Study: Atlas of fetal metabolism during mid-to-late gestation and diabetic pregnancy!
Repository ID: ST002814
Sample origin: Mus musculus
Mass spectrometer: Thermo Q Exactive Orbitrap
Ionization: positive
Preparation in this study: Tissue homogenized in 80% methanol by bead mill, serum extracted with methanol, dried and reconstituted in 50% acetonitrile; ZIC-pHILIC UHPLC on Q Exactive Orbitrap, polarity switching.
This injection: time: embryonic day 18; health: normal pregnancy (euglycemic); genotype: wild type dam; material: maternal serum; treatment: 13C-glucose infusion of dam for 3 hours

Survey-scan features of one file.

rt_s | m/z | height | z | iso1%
1559 | 171.1195 | 6.8e3 | - | -
1559 | 148.0962 | 4.1e3 | - | -
1559 | 223.1681 | 4.0e3 | - | -
1559 | 229.1257 | 3.8e3 | - | -
1559 | 265.1651 | 3.8e3 | - | -
1562 | 309.3247 | 3.9e3 | - | -
1566 | 214.2520 | 5.0e3 | - | -
1566 | 204.0858 | 3.5e3 | - | -
1569 | 212.0103 | 2.8e4 | - | -
1569 | 134.0805 | 4.4e3 | - | -
1569 | 141.0653 | 4.1e3 | - | -
1569 | 343.2038 | 3.9e3 | - | -
1569 | 205.1077 | 3.8e3 | - | -
1569 | 299.1587 | 3.7e3 | - | -
1569 | 230.1168 | 3.5e3 | - | -
1573 | 526.4289 | 4.3e3 | - | -
1573 | 140.0701 | 4.3e3 | - | -
1573 | 138.0909 | 3.9e3 | - | -
1576 | 153.0502 | 4.4e3 | - | -
1576 | 380.3351 | 4.1e3 | - | -
1576 | 185.0915 | 4.0e3 | - | -
1576 | 280.1530 | 4.0e3 | - | -
1580 | 209.1527 | 4.6e3 | - | -
1580 | 309.1793 | 3.9e3 | - | -
1580 | 163.0530 | 3.8e3 | - | -
1584 | 167.0811 | 4.1e3 | - | -
1584 | 231.1580 | 4.0e3 | - | -
1584 | 421.1982 | 3.7e3 | - | -
1587 | 158.1898 | 3.6e4 | - | -
1587 | 200.2365 | 7.2e3 | - | -
1587 | 213.1950 | 6.3e3 | - | -
1587 | 214.2157 | 5.6e3 | - | -
1587 | 174.1846 | 5.3e3 | - | -
1587 | 306.2985 | 3.6e3 | - | -
1590 | 240.1348 | 4.0e3 | - | -
1590 | 147.1011 | 3.5e3 | - | -
1598 | 186.2210 | 3.7e4 | - | -
1598 | 155.0809 | 4.1e3 | - | -
1598 | 147.0547 | 3.5e3 | - | -
1601 | 212.0736 | 7.9e3 | - | -
1604 | 212.0123 | 3.2e4 | - | -
1604 | 410.1819 | 3.9e3 | - | -
1604 | 199.1321 | 3.3e3 | - | -
1608 | 187.2242 | 5.0e3 | - | -
1608 | 536.1629 | 4.3e3 | - | -
1608 | 212.1189 | 4.2e3 | - | -
1608 | 226.1217 | 3.9e3 | - | -
1611 | 212.0621 | 3.2e4 | - | -
1611 | 104.0593 | 5.0e3 | - | -
1611 | 205.1428 | 4.5e3 | - | -
1611 | 139.0749 | 4.3e3 | - | -
1611 | 118.0725 | 4.0e3 | - | -
1615 | 201.1477 | 4.3e3 | - | -
1615 | 215.1015 | 4.3e3 | - | -
1615 | 152.0700 | 3.8e3 | - | -
1615 | 478.0264 | 3.8e3 | - | -
1615 | 161.0956 | 3.8e3 | - | -
1618 | 171.1196 | 6.6e3 | - | -
1618 | 241.2153 | 4.6e3 | - | -
1618 | 138.0909 | 4.1e3 | - | -
1618 | 258.2051 | 3.8e3 | - | -
1622 | 212.1248 | 2.6e4 | - | -
1622 | 213.0935 | 1.6e4 | - | -
1622 | 196.1324 | 3.5e3 | - | -
1625 | 344.0327 | 3.7e3 | - | -
1629 | 212.1747 | 3.9e4 | - | -
1629 | 129.0906 | 3.5e3 | - | -
1632 | 424.3611 | 4.8e3 | - | -
1632 | 388.3403 | 4.7e3 | - | -
1636 | 215.1380 | 3.8e3 | - | -
1646 | 288.1944 | 3.7e3 | - | -
1650 | 243.1944 | 4.6e3 | - | -
1650 | 216.2315 | 4.5e3 | - | -
1657 | 194.1536 | 4.2e3 | - | -
1660 | 306.2985 | 3.5e3 | - | -
